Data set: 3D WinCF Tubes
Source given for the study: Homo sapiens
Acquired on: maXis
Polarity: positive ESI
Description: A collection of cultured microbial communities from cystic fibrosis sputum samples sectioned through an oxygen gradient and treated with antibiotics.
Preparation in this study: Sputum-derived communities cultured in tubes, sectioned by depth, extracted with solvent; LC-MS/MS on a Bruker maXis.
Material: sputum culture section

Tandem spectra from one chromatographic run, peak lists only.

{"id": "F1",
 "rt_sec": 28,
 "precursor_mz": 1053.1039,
 "msms": [[86.0974, 5], [112.8913, 4], [114.9049, 5], [132.1025, 12], [133.1109, 6], [170.0621, 4], [170.0982, 4], [204.0564, 4], [208.0047, 3], [306.0565, 5], [815.9637, 5], [922.0079, 100], [922.1706, 4], [923.0110, 38], [923.6735, 4], [924.0013, 5]]}

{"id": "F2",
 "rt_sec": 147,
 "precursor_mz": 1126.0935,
 "msms": [[92.0686, 10], [96.9243, 17], [130.0645, 14], [132.1015, 9], [132.9895, 14], [146.0635, 9], [188.0708, 40], [189.0883, 13], [202.0238, 12], [205.0966, 100], [206.1013, 13], [243.0535, 17], [306.0901, 10], [356.1414, 17], [543.1960, 7], [617.0988, 15], [694.0732, 10], [772.9874, 8], [850.0357, 12], [868.6066, 8], [894.0585, 9], [911.8467, 12], [922.0051, 13], [931.8721, 12], [981.0685, 10], [997.4556, 10], [1054.0614, 9], [1080.9821, 12]]}

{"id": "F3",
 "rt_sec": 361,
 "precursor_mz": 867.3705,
 "msms": [[128.9515, 13], [135.0028, 11], [163.0382, 8], [164.9091, 10], [176.0791, 15], [213.9310, 8], [255.9293, 10], [275.3358, 10], [278.2196, 11], [379.2450, 9], [409.1583, 10], [437.1986, 16], [443.1599, 11], [443.2519, 9], [450.2643, 11], [453.1672, 100], [454.1706, 57], [455.1694, 35], [456.1551, 10], [552.1040, 11], [565.9405, 10], [602.6902, 10], [650.3480, 12], [723.1377, 9], [731.1245, 10], [741.0046, 9], [808.9943, 9], [817.0144, 9]]}

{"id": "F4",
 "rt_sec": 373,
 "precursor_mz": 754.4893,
 "msms": [[135.0003, 10], [184.0739, 20], [302.0201, 10], [316.2263, 13], [335.2206, 22], [338.1678, 15], [352.2200, 13], [375.9920, 10], [391.0254, 13], [422.9447, 11], [424.0942, 15], [437.1933, 100], [438.1973, 64], [438.2617, 14], [441.2990, 12], [453.1746, 10], [498.3413, 12], [515.1255, 11], [524.8530, 11], [561.0322, 10], [562.1392, 10], [615.5430, 11], [622.1991, 13], [649.1107, 12], [664.0397, 11], [675.1658, 11], [704.1052, 11], [726.1547, 13]]}

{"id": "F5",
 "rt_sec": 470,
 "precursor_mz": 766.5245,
 "msms": [[124.9979, 12], [146.9826, 14], [174.1376, 12], [177.0720, 13], [184.0732, 100], [184.9289, 11], [186.0751, 16], [195.1494, 12], [201.1203, 11], [213.1493, 14], [277.2188, 26], [282.2833, 11], [337.2765, 12], [350.2307, 13], [364.9008, 12], [408.3355, 12], [467.3716, 28], [468.3805, 13], [478.3202, 13], [507.4080, 21], [508.4071, 12], [589.4843, 29], [590.3876, 12], [605.5460, 16], [607.4906, 15], [627.5338, 11], [627.6405, 15], [629.5469, 18]]}

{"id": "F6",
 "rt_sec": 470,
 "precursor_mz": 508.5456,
 "msms": [[81.0673, 9], [118.0843, 12], [121.0644, 12], [123.1203, 13], [124.9967, 12], [144.0819, 11], [147.1185, 9], [152.0082, 12], [181.1048, 14], [184.0751, 14], [187.0217, 10], [209.0970, 15], [247.0646, 9], [256.2579, 10], [265.2731, 13], [284.2865, 17], [304.9012, 11], [321.2623, 9], [350.8038, 10], [361.3590, 10], [370.0413, 12], [426.3324, 13], [431.1811, 9], [449.3236, 14], [458.5265, 11], [460.2052, 11], [490.5266, 10], [508.5463, 100]]}

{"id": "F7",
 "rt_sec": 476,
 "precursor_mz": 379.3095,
 "msms": [[77.0413, 10], [95.1300, 8], [114.0009, 12], [124.9979, 6], [136.0741, 8], [136.9311, 9], [140.0776, 8], [173.0166, 7], [182.0830, 16], [184.0736, 9], [195.0907, 7], [196.1003, 10], [201.0696, 9], [203.0192, 6], [208.0979, 8], [209.0941, 9], [210.1100, 9], [219.0638, 7], [223.0952, 10], [227.9371, 6], [237.1183, 6], [238.1019, 6], [243.0535, 7], [265.1695, 6], [278.1198, 7], [313.3308, 6], [343.2313, 6], [379.3101, 100]]}

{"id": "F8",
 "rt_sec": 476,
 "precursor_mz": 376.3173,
 "msms": [[82.0889, 51], [91.0583, 57], [97.0827, 37], [158.9169, 50], [170.1031, 24], [182.0851, 100], [183.0582, 43], [194.0928, 55], [195.0883, 54], [209.1085, 56], [211.1226, 56], [214.0063, 50], [237.1336, 61], [247.7400, 28], [256.0434, 63], [257.9682, 44], [265.2764, 58], [270.1028, 32], [279.1849, 36], [296.1451, 43], [305.2971, 44], [322.2286, 38], [334.1733, 43], [343.2202, 57], [356.3695, 59]]}

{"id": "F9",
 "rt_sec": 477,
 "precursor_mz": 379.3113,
 "msms": [[81.0708, 8], [95.0485, 6], [96.0784, 7], [103.0595, 7], [107.0837, 10], [109.0883, 7], [125.0067, 10], [128.0836, 8], [176.0629, 8], [179.0268, 6], [179.0986, 6], [182.0847, 16], [183.0305, 7], [183.0898, 7], [190.9017, 7], [195.0932, 14], [196.0888, 6], [209.1112, 6], [245.1216, 7], [251.1572, 9], [264.2831, 7], [266.1381, 8], [266.1672, 6], [275.3088, 5], [307.2136, 5], [312.3250, 6], [376.2346, 8], [379.3116, 100]]}

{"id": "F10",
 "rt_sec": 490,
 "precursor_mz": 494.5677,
 "msms": [[96.0825, 14], [125.0024, 7], [136.0742, 16], [174.1219, 8], [178.0257, 13], [179.1095, 13], [184.1378, 9], [189.1127, 10], [201.1176, 14], [212.0451, 12], [242.2795, 9], [247.2116, 7], [251.0394, 6], [254.2622, 9], [304.8806, 12], [305.2104, 11], [348.2435, 9], [352.1568, 11], [371.2585, 12], [379.0744, 15], [381.2061, 13], [419.2004, 13], [419.3185, 10], [435.3065, 8], [477.3819, 10], [479.3645, 11], [491.3417, 8], [494.5666, 100]]}

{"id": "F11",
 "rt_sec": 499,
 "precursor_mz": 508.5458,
 "msms": [[88.0747, 10], [112.1028, 10], [114.0666, 8], [140.0846, 9], [150.1015, 9], [152.0562, 8], [156.0556, 9], [165.0289, 8], [169.1245, 9], [184.0109, 10], [184.0777, 9], [201.0667, 8], [226.1638, 11], [243.0891, 8], [256.2611, 13], [290.3209, 9], [354.9261, 8], [368.3796, 9], [377.3615, 8], [389.3526, 8], [424.3357, 9], [451.3365, 34], [452.3379, 13], [462.2029, 12], [466.2889, 8], [467.2638, 8], [473.9175, 9], [508.5442, 100]]}

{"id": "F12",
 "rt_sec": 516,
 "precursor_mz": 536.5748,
 "msms": [[141.0320, 14], [168.1100, 8], [175.1199, 15], [180.8721, 11], [184.0675, 12], [209.0797, 12], [223.1545, 8], [231.9279, 10], [242.2514, 12], [262.2513, 9], [264.2707, 11], [265.2730, 11], [281.2912, 10], [282.2805, 15], [282.3224, 9], [283.2215, 9], [284.2951, 12], [299.3108, 8], [337.3312, 10], [339.2397, 12], [344.2889, 9], [393.1863, 9], [482.2451, 9], [490.0159, 12], [493.4409, 14], [494.5294, 10], [495.2618, 8], [536.5748, 100]]}

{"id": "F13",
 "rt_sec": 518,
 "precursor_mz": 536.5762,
 "msms": [[109.0988, 16], [145.0690, 11], [145.9827, 11], [155.0070, 11], [184.0805, 12], [194.1094, 14], [221.0837, 12], [231.9430, 14], [254.0528, 10], [256.2678, 14], [264.2664, 13], [265.2795, 12], [284.2991, 13], [285.2961, 10], [299.3090, 15], [301.7852, 15], [327.2219, 14], [340.2913, 11], [398.3748, 10], [437.3781, 10], [440.2389, 12], [478.7027, 14], [494.3907, 10], [509.4340, 10], [521.3113, 13], [526.3021, 10], [534.9932, 14], [536.5745, 100]]}

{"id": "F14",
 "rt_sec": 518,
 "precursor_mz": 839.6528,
 "msms": [[86.1029, 5], [103.0636, 5], [105.1059, 5], [123.1203, 5], [125.0089, 5], [134.0181, 5], [183.9893, 5], [184.0732, 100], [185.0743, 16], [247.2409, 6], [277.2253, 5], [366.1371, 7], [471.1607, 5], [577.5174, 8], [637.4643, 5], [655.4872, 8], [655.6229, 6], [695.5388, 5], [723.4614, 5], [780.5472, 7], [780.6005, 5], [781.6313, 6], [782.5762, 10], [836.5971, 8], [837.4974, 7], [837.5981, 12], [837.6657, 6], [839.6583, 7]]}

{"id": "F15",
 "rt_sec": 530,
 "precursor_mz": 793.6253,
 "msms": [[109.1070, 5], [134.8986, 5], [135.1180, 6], [178.1211, 12], [184.0741, 100], [185.0793, 13], [186.0775, 9], [221.1763, 23], [222.1823, 13], [236.1672, 23], [248.1624, 6], [250.1774, 34], [250.2114, 8], [251.1810, 10], [266.1736, 17], [406.2892, 13], [408.3039, 9], [409.3140, 6], [508.5353, 5], [509.5514, 9], [605.5519, 30], [606.5565, 10], [607.5557, 8], [613.4722, 7], [651.5277, 10], [652.5469, 5], [737.4691, 8], [790.5494, 5]]}

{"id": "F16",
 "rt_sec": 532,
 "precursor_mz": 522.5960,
 "msms": [[95.0873, 7], [97.0748, 9], [99.0037, 7], [104.0427, 8], [109.1009, 7], [123.0784, 7], [140.0662, 9], [148.0507, 8], [155.0094, 6], [177.1090, 7], [184.0708, 12], [186.1256, 6], [264.2865, 7], [270.2791, 7], [270.3164, 5], [279.1284, 6], [304.9428, 5], [311.1074, 7], [315.1173, 7], [343.3233, 6], [351.2134, 7], [363.3645, 6], [371.2965, 7], [381.3339, 6], [426.3897, 5], [509.6180, 6], [518.2341, 6], [522.5970, 100]]}

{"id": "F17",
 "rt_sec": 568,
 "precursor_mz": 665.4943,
 "msms": [[83.0842, 17], [139.0911, 16], [140.0658, 15], [174.1112, 19], [184.0755, 33], [195.1381, 15], [207.1353, 17], [264.2750, 28], [273.1921, 15], [274.8802, 14], [281.2678, 14], [307.1230, 18], [311.3058, 18], [347.2643, 14], [353.2322, 17], [361.3436, 17], [440.2116, 20], [495.2668, 44], [496.2659, 26], [523.4738, 19], [526.4204, 14], [536.5584, 17], [551.3218, 29], [589.5992, 16], [605.6743, 19], [612.1738, 14], [663.4593, 14], [665.4927, 100]]}

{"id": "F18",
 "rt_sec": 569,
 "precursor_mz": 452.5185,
 "msms": [[119.0822, 11], [125.0445, 18], [132.9937, 13], [138.0756, 12], [142.9958, 11], [144.9254, 12], [179.0401, 13], [179.9430, 18], [189.1261, 14], [226.2505, 11], [247.0989, 16], [254.2810, 13], [284.1054, 16], [298.2663, 20], [299.2008, 15], [306.3259, 15], [309.3358, 11], [319.1635, 15], [346.3612, 19], [349.1971, 14], [349.3606, 18], [361.3022, 11], [378.0878, 16], [394.3973, 11], [395.3335, 17], [406.3254, 11], [407.2957, 11], [452.5180, 100]]}

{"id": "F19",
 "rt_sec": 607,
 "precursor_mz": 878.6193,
 "msms": [[184.0752, 24], [200.2191, 16], [233.1889, 16], [252.2684, 29], [257.2120, 16], [264.2693, 49], [265.2702, 28], [267.9985, 18], [272.2632, 17], [273.1856, 17], [283.0142, 17], [283.2817, 18], [283.9980, 24], [288.0152, 16], [301.7092, 18], [305.9803, 53], [518.4941, 100], [519.4874, 16], [520.5049, 19], [522.5283, 16], [536.5043, 52], [537.5032, 56], [538.5121, 29], [552.5328, 16], [561.3381, 15], [603.5219, 27], [698.5567, 38], [818.4568, 16]]}

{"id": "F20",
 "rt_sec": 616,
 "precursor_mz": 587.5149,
 "msms": [[81.0709, 6], [84.0420, 8], [93.9665, 7], [99.1185, 5], [133.0879, 6], [143.0863, 7], [155.0937, 6], [163.1472, 7], [167.0423, 7], [172.0298, 6], [196.0029, 5], [200.1378, 5], [204.0857, 6], [250.1799, 100], [250.9733, 7], [251.1825, 29], [303.1891, 9], [371.2384, 5], [457.2422, 5], [489.4137, 5], [526.9230, 5], [527.3584, 6], [528.3705, 5], [545.3557, 8], [584.5380, 5], [584.6345, 6], [585.5226, 5], [585.5498, 7]]}

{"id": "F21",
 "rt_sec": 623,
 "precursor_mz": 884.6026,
 "msms": [[166.1134, 15], [184.0752, 15], [185.9900, 13], [207.9917, 15], [214.1051, 13], [256.8901, 13], [265.2827, 16], [283.0167, 13], [284.0284, 13], [305.9797, 41], [334.9659, 13], [350.1748, 13], [427.3713, 12], [441.2321, 14], [481.3856, 19], [483.3852, 16], [630.3474, 12], [668.4728, 14], [728.5670, 14], [756.5327, 13], [782.5652, 14], [825.6586, 16], [838.7009, 14], [851.7792, 13], [881.6810, 15], [882.5778, 19], [882.7399, 18], [884.6113, 100]]}

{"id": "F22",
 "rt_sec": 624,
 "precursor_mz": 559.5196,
 "msms": [[89.0591, 10], [103.0375, 8], [176.0749, 10], [184.0704, 7], [215.2053, 8], [219.1758, 10], [267.7950, 11], [270.2697, 9], [282.2726, 8], [294.3249, 7], [295.1610, 7], [310.3369, 7], [324.3233, 13], [342.2858, 9], [367.2364, 8], [407.2882, 8], [416.3484, 9], [431.3797, 9], [432.3877, 8], [508.7977, 10], [515.4103, 11], [524.4756, 9], [530.4334, 9], [540.4377, 11], [540.5440, 10], [556.5828, 8], [557.5806, 18], [559.5181, 100]]}

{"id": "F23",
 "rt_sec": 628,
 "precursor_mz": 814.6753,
 "msms": [[105.0081, 4], [124.9977, 4], [146.9869, 6], [164.1108, 4], [184.0740, 100], [185.0777, 4], [185.1235, 4], [186.0768, 4], [252.2689, 5], [260.1887, 4], [264.2690, 11], [282.2775, 6], [304.0964, 6], [370.3637, 4], [403.2579, 4], [606.5533, 4], [616.6021, 11], [617.6000, 5], [628.5323, 5], [634.6146, 15], [635.6246, 5], [673.6248, 4], [752.5533, 5], [797.6608, 6], [810.5834, 6], [811.5986, 6], [812.5219, 4], [812.5667, 6]]}

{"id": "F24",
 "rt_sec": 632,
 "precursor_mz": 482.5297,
 "msms": [[94.0629, 18], [109.1093, 16], [139.0844, 17], [156.9760, 13], [175.1597, 12], [226.2572, 12], [230.2542, 12], [240.2726, 11], [244.9821, 12], [254.2910, 13], [256.2705, 16], [256.2983, 14], [259.2921, 13], [265.2767, 16], [272.1554, 11], [280.2891, 14], [284.3003, 13], [294.3250, 11], [326.2128, 14], [326.3026, 23], [326.3492, 11], [340.3293, 16], [350.2424, 16], [365.2052, 16], [456.3461, 11], [464.5188, 12], [480.5463, 100], [482.5286, 56]]}

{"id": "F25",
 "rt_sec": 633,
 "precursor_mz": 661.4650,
 "msms": [[87.0443, 10], [124.0841, 21], [124.9380, 11], [125.0825, 14], [127.8298, 13], [130.0735, 10], [171.1290, 10], [250.2591, 11], [253.1448, 13], [255.1253, 11], [281.3051, 11], [282.2728, 10], [282.3329, 17], [298.3148, 10], [363.1718, 10], [383.2467, 12], [405.2293, 27], [405.2595, 10], [419.2270, 11], [428.4288, 11], [475.2941, 16], [489.3574, 30], [529.3629, 11], [591.4960, 16], [658.5734, 14], [658.6302, 11], [659.5218, 18], [661.4676, 100]]}

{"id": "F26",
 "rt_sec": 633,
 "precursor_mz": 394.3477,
 "msms": [[70.9517, 5], [89.0401, 6], [104.0003, 5], [106.0661, 5], [109.0990, 4], [117.8988, 5], [134.0990, 21], [135.0995, 5], [149.0297, 6], [181.0997, 4], [184.0651, 5], [194.0792, 4], [218.1236, 4], [264.2708, 4], [269.1533, 5], [289.1236, 6], [295.1850, 4], [302.3630, 5], [308.1732, 4], [322.2524, 7], [323.2642, 6], [324.2662, 5], [336.2670, 5], [345.6630, 5], [349.1593, 5], [355.2538, 4], [356.2500, 6], [394.3498, 100]]}

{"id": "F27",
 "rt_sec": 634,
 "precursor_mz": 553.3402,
 "msms": [[119.0888, 11], [218.2584, 11], [222.2291, 12], [235.0493, 10], [240.2693, 11], [254.2843, 10], [267.2680, 11], [267.2908, 14], [274.0934, 14], [284.2982, 12], [296.2529, 15], [299.3557, 13], [349.2902, 13], [365.1867, 12], [369.0058, 10], [385.1412, 11], [403.4058, 10], [442.2177, 13], [443.2216, 11], [497.2807, 100], [498.2901, 31], [499.2845, 16], [508.2728, 15], [550.6290, 84], [551.4507, 10], [551.5523, 14], [551.6336, 61], [551.7064, 11]]}

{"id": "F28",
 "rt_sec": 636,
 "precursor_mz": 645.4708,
 "msms": [[89.0606, 20], [95.0912, 16], [109.1071, 17], [110.0706, 20], [112.0081, 16], [124.0838, 14], [177.1177, 17], [207.1011, 16], [217.0295, 17], [240.2691, 15], [254.0560, 15], [280.2620, 14], [283.2048, 16], [287.2165, 15], [288.2483, 16], [313.2764, 23], [329.2747, 17], [333.2000, 23], [334.2641, 15], [389.2296, 14], [391.2465, 27], [446.4249, 16], [467.3824, 16], [493.3923, 15], [565.9489, 16], [642.6383, 23], [643.6147, 17], [645.4703, 100]]}

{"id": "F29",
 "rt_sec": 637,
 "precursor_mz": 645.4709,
 "msms": [[87.0424, 8], [106.9687, 8], [109.1092, 9], [135.0766, 8], [144.0820, 7], [162.0699, 7], [212.0451, 7], [229.1092, 8], [231.1175, 7], [237.2776, 8], [261.2224, 8], [271.2607, 7], [279.2349, 9], [295.2258, 8], [313.2741, 16], [333.2024, 20], [335.2238, 18], [337.2475, 7], [363.3572, 8], [391.2486, 7], [439.3805, 7], [479.2296, 7], [490.3949, 7], [505.3866, 9], [587.5385, 8], [587.5842, 7], [643.3505, 9], [645.4678, 100]]}

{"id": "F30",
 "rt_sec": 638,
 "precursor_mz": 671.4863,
 "msms": [[95.0875, 6], [109.1026, 7], [119.0834, 8], [135.1158, 6], [139.0865, 7], [187.1086, 7], [228.1322, 6], [250.1675, 6], [253.1380, 8], [273.1889, 7], [282.2793, 6], [283.2668, 7], [311.3037, 6], [333.2036, 22], [341.3041, 6], [352.7985, 8], [375.2407, 6], [391.2451, 15], [425.7906, 7], [490.3636, 7], [494.3952, 8], [514.5120, 6], [534.4279, 9], [544.2748, 6], [549.3182, 8], [626.2169, 8], [669.6297, 6], [671.4842, 100]]}

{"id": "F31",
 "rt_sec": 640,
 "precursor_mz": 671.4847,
 "msms": [[119.0844, 7], [121.0994, 6], [135.1167, 7], [137.1126, 7], [138.1036, 9], [174.1454, 7], [239.2350, 6], [265.2795, 6], [273.2120, 6], [279.2313, 8], [282.2756, 7], [283.2620, 7], [294.2222, 10], [295.8851, 6], [333.2035, 13], [334.2123, 7], [339.2800, 7], [368.2652, 7], [389.2295, 6], [415.3304, 6], [584.0138, 6], [616.4112, 7], [629.4594, 6], [643.5017, 6], [668.4677, 6], [669.4825, 9], [669.9582, 6], [671.4860, 100]]}

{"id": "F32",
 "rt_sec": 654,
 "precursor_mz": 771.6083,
 "msms": [[99.1205, 10], [102.8761, 11], [117.0756, 13], [123.1182, 10], [132.0990, 10], [164.0083, 16], [166.0956, 10], [184.0747, 100], [195.0995, 11], [195.1300, 11], [264.2027, 11], [291.2194, 11], [341.3019, 31], [342.3095, 10], [384.9137, 9], [468.3778, 15], [484.2863, 10], [487.3533, 13], [489.3389, 11], [515.3765, 10], [560.9808, 9], [627.5317, 25], [628.5395, 24], [629.5430, 13], [631.5582, 11], [642.5315, 13], [768.5472, 10], [771.6118, 81]]}

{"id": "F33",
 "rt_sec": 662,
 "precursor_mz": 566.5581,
 "msms": [[79.8885, 16], [93.9278, 15], [109.0959, 19], [151.1457, 17], [256.1896, 15], [264.2696, 100], [264.3175, 20], [265.2722, 29], [266.2856, 15], [267.2874, 15], [281.3375, 17], [282.2833, 60], [282.3184, 56], [292.3004, 14], [294.3074, 17], [299.3051, 26], [310.3134, 20], [311.3057, 14], [327.3312, 15], [338.3469, 15], [396.4212, 15], [427.3918, 16], [510.5562, 20], [518.5464, 14], [520.5873, 32], [562.2427, 15], [564.5471, 21], [564.6071, 31]]}

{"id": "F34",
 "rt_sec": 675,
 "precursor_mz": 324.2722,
 "msms": [[82.0726, 7], [92.9746, 9], [99.0165, 6], [107.0755, 8], [112.0230, 13], [124.0705, 5], [127.0441, 7], [128.0521, 5], [136.0879, 6], [157.8361, 7], [158.0735, 7], [160.1270, 6], [170.0797, 6], [182.1012, 7], [183.0574, 5], [184.0863, 7], [188.1159, 6], [220.8649, 5], [221.0777, 5], [224.1176, 8], [238.1691, 6], [275.1208, 6], [283.1411, 6], [303.8744, 6], [307.1718, 5], [322.2604, 7], [322.3098, 5], [324.2721, 100]]}

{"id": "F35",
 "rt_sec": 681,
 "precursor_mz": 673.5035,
 "msms": [[85.0747, 13], [132.1011, 10], [133.0831, 10], [135.0464, 12], [152.1223, 10], [164.9267, 9], [165.0799, 14], [166.0928, 9], [226.9495, 12], [248.1185, 9], [277.1789, 9], [333.2108, 12], [334.2240, 12], [335.2092, 10], [341.3077, 10], [343.3158, 10], [345.2780, 9], [389.2315, 20], [564.5405, 9], [586.2014, 10], [605.5326, 10], [608.5201, 10], [615.4850, 11], [617.5098, 9], [670.5889, 14], [670.6396, 15], [671.5735, 10], [673.5021, 100]]}

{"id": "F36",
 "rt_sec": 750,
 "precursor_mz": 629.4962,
 "msms": [[100.1204, 12], [118.0973, 12], [126.0000, 11], [137.1359, 9], [162.0470, 10], [176.0659, 8], [220.0062, 8], [258.2588, 9], [265.1889, 9], [313.0423, 8], [313.2783, 11], [376.1115, 8], [411.3617, 11], [419.8027, 10], [493.2114, 11], [494.5544, 8], [511.5584, 8], [542.4863, 8], [553.4539, 10], [560.5015, 100], [560.5689, 10], [561.5066, 38], [562.5037, 14], [586.6060, 9], [626.5602, 7], [626.6448, 8], [627.5607, 11], [627.6428, 11]]}

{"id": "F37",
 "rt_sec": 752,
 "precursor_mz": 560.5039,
 "msms": [[127.1455, 3], [133.0883, 3], [168.0386, 3], [191.0317, 4], [192.1405, 3], [194.1213, 3], [220.0101, 3], [227.1284, 4], [242.2896, 2], [249.1760, 3], [254.2853, 2], [256.2639, 3], [268.9779, 3], [310.2783, 3], [323.1547, 3], [336.7743, 4], [371.4359, 3], [377.2280, 3], [435.1545, 3], [471.4777, 3], [476.5153, 2], [507.4102, 3], [512.2127, 3], [521.4724, 2], [553.9520, 3], [558.5319, 3], [558.5637, 2], [560.5062, 100]]}

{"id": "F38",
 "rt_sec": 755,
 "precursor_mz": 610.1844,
 "msms": [[55.0652, 9], [149.0442, 23], [167.0567, 16], [221.0868, 30], [222.0910, 9], [225.0405, 14], [239.0961, 47], [240.0975, 10], [267.0035, 12], [281.0527, 11], [282.0533, 20], [285.0124, 46], [286.0139, 21], [299.0614, 29], [300.0628, 9], [303.0216, 9], [341.0250, 9], [344.9791, 14], [355.0720, 100], [356.0726, 45], [357.0710, 22], [358.0691, 9], [373.0770, 13], [400.9872, 11], [415.0361, 13], [416.0419, 12], [418.9956, 13], [420.9995, 10]]}

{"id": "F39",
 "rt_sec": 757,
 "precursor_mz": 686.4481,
 "msms": [[84.0055, 10], [227.1246, 9], [233.1071, 9], [249.1280, 8], [296.2888, 9], [317.7695, 11], [319.1033, 8], [335.1917, 13], [339.1923, 9], [344.2264, 9], [425.4628, 11], [429.2639, 8], [449.4515, 7], [471.3767, 8], [477.4339, 9], [483.4292, 8], [498.8031, 8], [560.5026, 100], [561.5043, 26], [562.5118, 12], [562.6438, 7], [604.9951, 8], [605.3228, 7], [619.5312, 11], [623.5239, 8], [666.6498, 17], [683.4400, 8], [684.5916, 29]]}

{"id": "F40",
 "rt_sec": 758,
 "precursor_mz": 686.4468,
 "msms": [[141.1266, 10], [177.1198, 11], [218.9492, 13], [248.2444, 12], [283.2720, 10], [300.2887, 13], [321.2376, 11], [330.2425, 11], [343.2205, 11], [369.3612, 10], [383.3360, 9], [411.1686, 12], [416.0320, 10], [429.3589, 12], [435.3025, 14], [495.5721, 11], [524.6122, 9], [546.5362, 14], [560.5021, 100], [561.5049, 32], [562.5120, 19], [563.5168, 10], [620.5150, 10], [622.0707, 10], [629.3409, 10], [647.1781, 10], [678.7921, 12], [684.5269, 9]]}

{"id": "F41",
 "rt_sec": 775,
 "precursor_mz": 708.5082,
 "msms": [[143.8237, 13], [184.0695, 11], [185.0741, 10], [292.1584, 11], [318.2821, 12], [325.2961, 11], [352.3753, 10], [368.2790, 13], [368.3248, 12], [439.1925, 22], [468.2723, 12], [495.2678, 44], [495.3428, 18], [496.2635, 22], [534.4809, 11], [551.3254, 89], [552.3274, 35], [553.3294, 14], [607.3855, 100], [608.3938, 87], [608.4674, 11], [609.3981, 16], [610.3925, 12], [639.4841, 12], [663.4515, 67], [664.4586, 25], [665.4603, 19], [705.4955, 11]]}

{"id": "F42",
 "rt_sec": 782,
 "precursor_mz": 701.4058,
 "msms": [[104.1035, 14], [158.9695, 13], [166.0980, 11], [184.0733, 100], [185.0789, 18], [205.1035, 12], [226.9538, 10], [227.9521, 13], [259.2404, 9], [329.0620, 12], [333.2001, 13], [335.2206, 12], [338.0581, 12], [340.2803, 11], [355.2970, 10], [370.8906, 14], [392.8475, 11], [398.9781, 9], [403.2060, 11], [429.4944, 9], [530.5198, 13], [554.3708, 10], [561.5172, 15], [563.4832, 13], [563.5515, 9], [603.2701, 14], [699.3448, 10], [701.4130, 32]]}

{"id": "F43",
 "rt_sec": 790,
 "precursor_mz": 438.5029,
 "msms": [[105.0057, 7], [107.0588, 11], [110.1057, 9], [147.0134, 9], [149.1382, 8], [164.0824, 10], [176.0757, 11], [182.0767, 8], [197.0947, 7], [214.2639, 10], [234.7999, 8], [242.2867, 8], [255.1369, 8], [258.1047, 11], [263.1849, 10], [306.1476, 8], [308.3288, 8], [312.1663, 9], [320.1435, 8], [321.1223, 7], [331.1341, 8], [333.1520, 9], [336.1921, 8], [337.1751, 13], [337.2280, 11], [371.1652, 8], [393.2247, 7], [438.5023, 100]]}

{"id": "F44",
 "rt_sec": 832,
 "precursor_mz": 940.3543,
 "msms": [[139.0417, 84], [152.0707, 82], [321.9960, 82], [326.2727, 81], [427.9872, 61], [517.8849, 77], [709.0020, 44], [719.7929, 51], [724.7933, 42], [726.7748, 69], [728.1420, 55], [757.2096, 77], [764.6725, 42], [788.6091, 56], [791.9116, 43], [802.8180, 51], [811.6738, 55], [813.0562, 62], [822.7548, 65], [830.6879, 49], [838.7225, 49], [845.8242, 44], [846.0959, 42], [852.6018, 100], [859.0510, 40], [864.9923, 62], [900.7244, 92], [907.8438, 44]]}
